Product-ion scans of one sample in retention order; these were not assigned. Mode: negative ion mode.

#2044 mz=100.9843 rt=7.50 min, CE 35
STRONG (over 20%):
74.9926, 60.9919, 56.9946
MEDIUM (5 to 20%):
75.0466, 70.9659, 63.9985, 58.0287

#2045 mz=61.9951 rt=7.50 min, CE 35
STRONG (over 20%):
61.9871
MEDIUM (5 to 20%):
61.9951

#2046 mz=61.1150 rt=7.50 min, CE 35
STRONG (over 20%):
60.9918

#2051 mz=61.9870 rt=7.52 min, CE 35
STRONG (over 20%):
61.9871
MEDIUM (5 to 20%):
61.9951

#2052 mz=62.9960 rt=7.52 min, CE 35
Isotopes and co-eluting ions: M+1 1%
STRONG (over 20%):
62.9961
WEAK (up to 5%):
60.9919

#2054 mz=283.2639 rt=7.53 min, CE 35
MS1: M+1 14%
STRONG (over 20%):
283.2641
WEAK (up to 5%):
242.9042

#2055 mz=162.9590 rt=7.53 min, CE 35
STRONG (over 20%):
140.9770, 122.9664, 121.0507, 56.9945
MEDIUM (5 to 20%):
162.9592, 136.0503, 82.0398, 61.9870
WEAK (up to 5%):
135.0440, 120.0554

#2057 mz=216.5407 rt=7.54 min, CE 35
STRONG (over 20%):
150.9579, 144.0078, 134.8923, 99.0491, 93.0335, 72.0716, 68.9690, 68.9640, 66.9650, 65.9569

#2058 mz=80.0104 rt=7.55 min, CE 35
STRONG (over 20%):
69.3076, 68.6699, 63.9849, 61.9694, 61.7076, 61.5592, 60.6066, 57.8626

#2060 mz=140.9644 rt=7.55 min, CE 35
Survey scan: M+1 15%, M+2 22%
STRONG (over 20%):
74.9925
MEDIUM (5 to 20%):
63.9612
WEAK (up to 5%):
140.9643, 96.9588, 75.9933

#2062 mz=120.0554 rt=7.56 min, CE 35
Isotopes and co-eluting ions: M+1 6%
STRONG (over 20%):
120.0556, 61.9871
WEAK (up to 5%):
103.9186, 79.0288, 65.9971

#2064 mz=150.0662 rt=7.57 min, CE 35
STRONG (over 20%):
150.0664, 136.0154, 123.0185, 109.0394, 108.0553, 103.9191, 91.0288, 82.0286, 81.0446, 67.0289

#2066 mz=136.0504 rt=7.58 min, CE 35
STRONG (over 20%):
136.0504, 109.0393, 65.0132, 63.9611

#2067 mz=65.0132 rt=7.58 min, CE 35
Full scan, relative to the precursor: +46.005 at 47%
STRONG (over 20%):
65.0133
WEAK (up to 5%):
50.9124

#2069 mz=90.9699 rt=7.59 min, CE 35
STRONG (over 20%):
90.9701, 74.9895
MEDIUM (5 to 20%):
75.9609, 50.0024
WEAK (up to 5%):
84.0666, 64.0180, 59.9660, 59.0126

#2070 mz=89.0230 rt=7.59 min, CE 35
STRONG (over 20%):
89.0231
WEAK (up to 5%):
87.0075, 71.0126, 62.0024

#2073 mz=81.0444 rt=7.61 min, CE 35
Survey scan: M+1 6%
STRONG (over 20%):
81.0445
MEDIUM (5 to 20%):
65.0133
WEAK (up to 5%):
64.0180

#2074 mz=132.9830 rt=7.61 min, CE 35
STRONG (over 20%):
132.9833, 93.0001
MEDIUM (5 to 20%):
106.0399, 91.0288, 74.9925, 74.9896, 65.0133
WEAK (up to 5%):
88.8861, 82.9438, 63.9426

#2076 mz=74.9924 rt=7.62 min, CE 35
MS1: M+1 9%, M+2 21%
STRONG (over 20%):
74.9925
WEAK (up to 5%):
59.9661

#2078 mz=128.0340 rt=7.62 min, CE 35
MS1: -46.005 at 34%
STRONG (over 20%):
128.0341
MEDIUM (5 to 20%):
79.9560
WEAK (up to 5%):
84.0441, 82.0285, 79.9094, 72.9316, 52.9455, 50.0566

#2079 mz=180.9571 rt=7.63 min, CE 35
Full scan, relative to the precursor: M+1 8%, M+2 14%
STRONG (over 20%):
140.9645, 74.9925
MEDIUM (5 to 20%):
158.9753
WEAK (up to 5%):
180.9574, 95.9748, 78.9577, 75.9933, 61.9872

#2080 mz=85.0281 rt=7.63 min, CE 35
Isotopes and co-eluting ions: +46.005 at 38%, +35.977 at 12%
STRONG (over 20%):
85.0282, 68.9551

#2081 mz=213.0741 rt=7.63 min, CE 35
STRONG (over 20%):
213.0779, 64.9690
MEDIUM (5 to 20%):
149.1154, 147.0998, 63.9612
WEAK (up to 5%):
142.0040, 141.0005, 136.0426, 93.0527, 92.0493

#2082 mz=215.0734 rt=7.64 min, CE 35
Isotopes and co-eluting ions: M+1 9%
STRONG (over 20%):
215.0735
MEDIUM (5 to 20%):
149.1154, 148.9609, 147.0998, 143.9999, 66.9648, 65.9570
WEAK (up to 5%):
144.0077, 142.9961, 138.0385

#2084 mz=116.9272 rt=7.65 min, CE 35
STRONG (over 20%):
116.9274, 99.9246
WEAK (up to 5%):
90.0085, 73.0282, 60.9918

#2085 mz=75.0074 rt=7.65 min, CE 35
STRONG (over 20%):
59.9660

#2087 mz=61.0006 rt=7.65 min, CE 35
STRONG (over 20%):
60.9918

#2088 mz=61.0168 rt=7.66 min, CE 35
STRONG (over 20%):
60.9918

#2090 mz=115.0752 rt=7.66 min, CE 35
STRONG (over 20%):
115.0752, 74.9926
MEDIUM (5 to 20%):
97.9301, 97.0282, 73.0394, 71.0490, 71.0126
WEAK (up to 5%):
73.0000, 70.0009, 61.0073

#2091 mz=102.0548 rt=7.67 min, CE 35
STRONG (over 20%):
102.0548, 73.0282, 61.9871
MEDIUM (5 to 20%):
74.9925
WEAK (up to 5%):
99.9095, 65.9753

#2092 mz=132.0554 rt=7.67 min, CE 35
STRONG (over 20%):
132.0556, 105.0446, 91.0289, 81.0446, 67.0289
MEDIUM (5 to 20%):
115.8850, 93.0002, 79.0764, 77.0132, 65.0133

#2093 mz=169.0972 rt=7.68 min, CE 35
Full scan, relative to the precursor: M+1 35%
STRONG (over 20%):
169.0974
MEDIUM (5 to 20%):
74.9925, 61.9871
WEAK (up to 5%):
141.0780, 111.0429, 84.9501, 81.9517, 54.9906

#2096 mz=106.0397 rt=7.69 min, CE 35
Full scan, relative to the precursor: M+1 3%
STRONG (over 20%):
106.0398
MEDIUM (5 to 20%):
65.0132, 64.0180, 59.9953
WEAK (up to 5%):
79.0289

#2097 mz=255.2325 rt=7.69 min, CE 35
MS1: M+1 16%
STRONG (over 20%):
255.2327

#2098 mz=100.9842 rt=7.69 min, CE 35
STRONG (over 20%):
74.9925, 60.9919, 58.0286, 56.9946
MEDIUM (5 to 20%):
73.0283, 61.9540, 58.9875

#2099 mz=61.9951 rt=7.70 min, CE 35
STRONG (over 20%):
61.9871
MEDIUM (5 to 20%):
61.9951

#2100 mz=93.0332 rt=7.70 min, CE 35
STRONG (over 20%):
93.0333
WEAK (up to 5%):
74.9896, 73.0103, 66.0165, 65.9973, 65.0383, 65.0132, 63.0602, 58.9918

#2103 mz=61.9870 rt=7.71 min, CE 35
STRONG (over 20%):
61.9871
MEDIUM (5 to 20%):
61.9951

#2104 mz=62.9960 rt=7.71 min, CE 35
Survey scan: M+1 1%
STRONG (over 20%):
62.9961
WEAK (up to 5%):
60.9919

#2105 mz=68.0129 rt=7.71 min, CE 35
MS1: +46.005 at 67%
STRONG (over 20%):
68.0129, 50.0024
WEAK (up to 5%):
65.9973, 53.0171, 52.7484, 52.4083

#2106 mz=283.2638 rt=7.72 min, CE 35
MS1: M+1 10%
STRONG (over 20%):
283.2640

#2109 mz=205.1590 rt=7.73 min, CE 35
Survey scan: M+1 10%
STRONG (over 20%):
205.1592
MEDIUM (5 to 20%):
56.9946
WEAK (up to 5%):
189.1278, 166.0535, 161.0599, 125.8991, 123.9008, 61.9872, 59.9840

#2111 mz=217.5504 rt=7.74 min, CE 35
STRONG (over 20%):
175.4570, 139.5695, 132.9832, 125.2955, 117.3378, 94.7314, 72.5770, 72.4429, 69.4547, 61.9872

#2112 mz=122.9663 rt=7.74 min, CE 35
STRONG (over 20%):
82.0286, 81.0446, 59.9841, 58.0286, 56.9945
MEDIUM (5 to 20%):
95.0603, 85.8852, 79.9743, 79.9563, 67.0290

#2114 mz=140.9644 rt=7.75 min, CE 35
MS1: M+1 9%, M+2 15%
STRONG (over 20%):
74.9925
MEDIUM (5 to 20%):
63.9612
WEAK (up to 5%):
140.9646, 126.9703, 97.0281, 96.9588, 88.9774, 85.1105, 75.9934, 73.0276

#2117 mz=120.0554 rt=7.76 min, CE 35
STRONG (over 20%):
120.0555, 61.9871
MEDIUM (5 to 20%):
79.0287
WEAK (up to 5%):
101.0134, 100.8534, 93.0333, 65.0132, 59.0538

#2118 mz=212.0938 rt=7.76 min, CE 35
STRONG (over 20%):
148.1121, 146.0964, 141.0004, 92.0493, 64.9690, 63.9612
MEDIUM (5 to 20%):
156.0115, 136.0426
WEAK (up to 5%):
134.0271, 93.0332

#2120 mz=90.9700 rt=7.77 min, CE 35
STRONG (over 20%):
90.9701, 74.9895
MEDIUM (5 to 20%):
50.0024
WEAK (up to 5%):
75.9609, 64.0180, 59.9661, 59.9217, 59.0126

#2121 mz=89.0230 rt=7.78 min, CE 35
STRONG (over 20%):
89.0231
WEAK (up to 5%):
87.2044, 87.0074, 71.0126, 52.4733, 52.1113, 51.7295

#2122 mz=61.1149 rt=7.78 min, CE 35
STRONG (over 20%):
60.9918

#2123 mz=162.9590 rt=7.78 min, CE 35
STRONG (over 20%):
140.9771, 122.9665, 121.0508, 56.9945
MEDIUM (5 to 20%):
162.9594, 61.9871
WEAK (up to 5%):
150.1744, 136.0503, 83.0856, 75.9768

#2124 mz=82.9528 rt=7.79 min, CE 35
STRONG (over 20%):
82.9529
WEAK (up to 5%):
66.9580, 65.0132, 57.0283

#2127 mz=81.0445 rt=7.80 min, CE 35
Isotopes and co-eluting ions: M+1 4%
STRONG (over 20%):
81.0445, 65.0133
MEDIUM (5 to 20%):
64.0180
WEAK (up to 5%):
50.9136

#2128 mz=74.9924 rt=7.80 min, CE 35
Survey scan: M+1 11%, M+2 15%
STRONG (over 20%):
74.9926
WEAK (up to 5%):
59.9661

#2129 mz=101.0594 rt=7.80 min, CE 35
STRONG (over 20%):
101.0596, 74.9925, 56.9945
MEDIUM (5 to 20%):
73.0283, 61.9871, 60.9919, 58.0286
WEAK (up to 5%):
90.1109, 50.9461

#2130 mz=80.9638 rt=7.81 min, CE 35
STRONG (over 20%):
80.9639
MEDIUM (5 to 20%):
65.0132, 64.0180
WEAK (up to 5%):
75.9177

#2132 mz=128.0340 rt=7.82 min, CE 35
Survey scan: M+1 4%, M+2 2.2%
STRONG (over 20%):
128.0342
WEAK (up to 5%):
107.9235, 84.0439, 82.0284, 79.9560, 63.8941

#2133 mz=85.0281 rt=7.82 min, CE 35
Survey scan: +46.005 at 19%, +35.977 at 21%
STRONG (over 20%):
85.0283, 68.9551
MEDIUM (5 to 20%):
79.4263, 79.4077, 79.3794, 72.6509, 71.4610, 69.6144, 59.0997

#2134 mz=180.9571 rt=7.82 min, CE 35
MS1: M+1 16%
STRONG (over 20%):
140.9645, 74.9925
MEDIUM (5 to 20%):
158.9752
WEAK (up to 5%):
180.9572, 95.9749, 80.9155, 78.9577, 75.9934, 61.9871

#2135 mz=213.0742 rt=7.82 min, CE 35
STRONG (over 20%):
213.0779, 64.9690
MEDIUM (5 to 20%):
149.1154, 147.0997, 63.9612
WEAK (up to 5%):
142.0042, 141.0004, 136.0427, 93.0527, 92.0492

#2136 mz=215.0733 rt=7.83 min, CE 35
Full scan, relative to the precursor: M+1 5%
STRONG (over 20%):
215.0735, 66.9648
MEDIUM (5 to 20%):
149.1155, 148.9609, 147.0998, 143.9998, 65.9570
WEAK (up to 5%):
144.0079, 142.9964, 93.0527

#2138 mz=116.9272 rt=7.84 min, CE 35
STRONG (over 20%):
116.9273
MEDIUM (5 to 20%):
99.9245
WEAK (up to 5%):
90.9700, 90.0085, 73.0282, 71.0488

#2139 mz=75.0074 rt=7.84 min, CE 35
STRONG (over 20%):
59.9660

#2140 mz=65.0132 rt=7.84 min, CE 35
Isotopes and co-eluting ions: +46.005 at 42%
STRONG (over 20%):
65.0132
WEAK (up to 5%):
63.0185

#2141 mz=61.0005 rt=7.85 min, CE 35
STRONG (over 20%):
60.9918

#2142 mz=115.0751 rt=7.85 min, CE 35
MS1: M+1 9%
STRONG (over 20%):
115.0752
MEDIUM (5 to 20%):
97.9301, 74.9925, 73.0395, 71.0489, 71.0126
WEAK (up to 5%):
61.9133

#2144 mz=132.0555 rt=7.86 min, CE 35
STRONG (over 20%):
132.0556, 105.0446, 91.0289, 67.0289
MEDIUM (5 to 20%):
93.0003, 81.0445, 65.0133, 64.0180
WEAK (up to 5%):
107.0844, 59.0311

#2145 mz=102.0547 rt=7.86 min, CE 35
STRONG (over 20%):
102.0548, 73.0283, 61.9871
MEDIUM (5 to 20%):
74.9926
WEAK (up to 5%):
95.9252, 83.9010, 60.0531

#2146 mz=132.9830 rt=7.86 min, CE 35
STRONG (over 20%):
132.9833, 93.0001
MEDIUM (5 to 20%):
106.0397, 91.0289, 74.9925, 74.9895, 65.0133
WEAK (up to 5%):
96.0791, 70.0336, 63.8911

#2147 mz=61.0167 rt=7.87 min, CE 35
STRONG (over 20%):
60.9919

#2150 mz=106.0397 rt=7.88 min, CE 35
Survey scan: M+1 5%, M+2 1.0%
STRONG (over 20%):
106.0398
MEDIUM (5 to 20%):
65.0133, 64.0180, 59.9953
WEAK (up to 5%):
79.0288

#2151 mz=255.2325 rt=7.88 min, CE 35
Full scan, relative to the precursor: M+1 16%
STRONG (over 20%):
255.2327

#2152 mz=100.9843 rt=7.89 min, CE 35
STRONG (over 20%):
74.9925, 60.9919, 56.9945
MEDIUM (5 to 20%):
77.9554

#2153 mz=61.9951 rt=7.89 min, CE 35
STRONG (over 20%):
61.9871
MEDIUM (5 to 20%):
61.9951

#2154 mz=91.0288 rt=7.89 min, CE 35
STRONG (over 20%):
91.0289, 74.9895, 50.0024
MEDIUM (5 to 20%):
75.9609, 64.0180, 59.9660, 59.0126
WEAK (up to 5%):
59.9553

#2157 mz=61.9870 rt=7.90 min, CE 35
STRONG (over 20%):
61.9872
MEDIUM (5 to 20%):
61.9952

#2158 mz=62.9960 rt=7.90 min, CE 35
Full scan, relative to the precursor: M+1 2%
STRONG (over 20%):
62.9961
WEAK (up to 5%):
60.9919

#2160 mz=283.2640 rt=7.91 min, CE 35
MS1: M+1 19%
STRONG (over 20%):
283.2640
WEAK (up to 5%):
61.9870

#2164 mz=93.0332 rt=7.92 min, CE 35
STRONG (over 20%):
93.0333
WEAK (up to 5%):
74.9895, 73.0102, 65.9973, 65.0385, 65.0134

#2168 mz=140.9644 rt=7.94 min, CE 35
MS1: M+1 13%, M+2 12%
STRONG (over 20%):
74.9925
MEDIUM (5 to 20%):
63.9612
WEAK (up to 5%):
140.9646, 114.0087, 105.9532, 96.9591, 75.9933

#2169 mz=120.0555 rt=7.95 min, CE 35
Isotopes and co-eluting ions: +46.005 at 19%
STRONG (over 20%):
120.0555
MEDIUM (5 to 20%):
61.9871
WEAK (up to 5%):
79.0288, 65.0133, 60.8991

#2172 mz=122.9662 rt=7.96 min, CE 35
STRONG (over 20%):
82.0285, 81.0445, 58.0286, 56.9946
MEDIUM (5 to 20%):
96.0443, 95.0127, 94.9796, 67.0289, 65.0132, 64.0182

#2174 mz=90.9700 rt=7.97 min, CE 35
STRONG (over 20%):
90.9701, 74.9896
MEDIUM (5 to 20%):
50.0024
WEAK (up to 5%):
75.9611, 72.8809, 65.0133, 64.0181, 64.0055, 59.9661, 59.0126

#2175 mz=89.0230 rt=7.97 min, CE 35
STRONG (over 20%):
89.0231
WEAK (up to 5%):
87.0074, 67.9176, 64.0525, 59.0125

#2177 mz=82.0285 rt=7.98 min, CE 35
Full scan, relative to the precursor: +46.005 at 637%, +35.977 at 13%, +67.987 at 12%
STRONG (over 20%):
82.0286
MEDIUM (5 to 20%):
66.0085, 65.9973, 64.0181
WEAK (up to 5%):
66.0169

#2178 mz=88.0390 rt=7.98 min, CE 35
STRONG (over 20%):
88.0391, 73.9207, 69.4620
MEDIUM (5 to 20%):
84.4495, 77.2726, 76.4385, 66.4992, 63.9124, 61.2848, 52.4743

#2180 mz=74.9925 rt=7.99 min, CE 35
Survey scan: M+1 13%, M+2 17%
STRONG (over 20%):
74.9925
WEAK (up to 5%):
59.9660

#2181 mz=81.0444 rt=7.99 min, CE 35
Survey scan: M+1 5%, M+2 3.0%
STRONG (over 20%):
81.0445
MEDIUM (5 to 20%):
65.0132
WEAK (up to 5%):
64.0180

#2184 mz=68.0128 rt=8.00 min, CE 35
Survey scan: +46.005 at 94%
STRONG (over 20%):
68.0129, 50.0024
WEAK (up to 5%):
66.4385, 65.9972, 63.7956, 63.1361, 61.2893, 59.2677, 55.2827, 52.7021

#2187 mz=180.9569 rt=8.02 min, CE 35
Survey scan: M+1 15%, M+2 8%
STRONG (over 20%):
140.9645, 74.9925
MEDIUM (5 to 20%):
158.9751
WEAK (up to 5%):
180.9571, 95.9748, 78.9577, 75.9934

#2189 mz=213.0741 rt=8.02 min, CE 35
STRONG (over 20%):
213.0780
MEDIUM (5 to 20%):
149.1155, 147.0998, 64.9690, 63.9612
WEAK (up to 5%):
142.0041, 141.0005, 136.0428, 93.0527, 92.0493

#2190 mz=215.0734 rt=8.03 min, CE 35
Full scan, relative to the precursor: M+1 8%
STRONG (over 20%):
215.0735, 66.9648
MEDIUM (5 to 20%):
149.1155, 148.9610, 147.0998, 143.9998, 65.9570
WEAK (up to 5%):
144.0079, 142.9963, 93.0526

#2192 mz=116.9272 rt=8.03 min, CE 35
STRONG (over 20%):
116.9274
MEDIUM (5 to 20%):
99.9246
WEAK (up to 5%):
90.0086, 73.0284, 72.9644, 60.9918

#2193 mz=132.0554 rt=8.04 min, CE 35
STRONG (over 20%):
132.0556, 105.0446, 91.0289, 81.0444, 67.0289
MEDIUM (5 to 20%):
77.0132, 65.0133, 64.0180, 55.9708
WEAK (up to 5%):
127.0187

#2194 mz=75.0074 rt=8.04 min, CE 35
STRONG (over 20%):
59.9660

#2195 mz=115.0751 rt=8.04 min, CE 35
STRONG (over 20%):
115.0752, 74.9926
MEDIUM (5 to 20%):
97.9300, 73.0395, 71.0489, 71.0126
WEAK (up to 5%):
97.0283

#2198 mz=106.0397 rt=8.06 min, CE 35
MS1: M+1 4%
STRONG (over 20%):
106.0399
MEDIUM (5 to 20%):
65.0133, 64.0180, 59.9953
WEAK (up to 5%):
77.9996, 75.9681, 52.0805

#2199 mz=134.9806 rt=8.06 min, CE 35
STRONG (over 20%):
134.9806
MEDIUM (5 to 20%):
125.0795, 120.0431, 107.0490, 65.0133

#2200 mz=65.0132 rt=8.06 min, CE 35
STRONG (over 20%):
65.0132
WEAK (up to 5%):
50.9525

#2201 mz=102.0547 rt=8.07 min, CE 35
STRONG (over 20%):
102.0548, 73.0282, 61.9871
WEAK (up to 5%):
87.0902, 74.9925

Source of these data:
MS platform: Q Exactive
This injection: method: HILIC negative mode DDA; run type: blank
Data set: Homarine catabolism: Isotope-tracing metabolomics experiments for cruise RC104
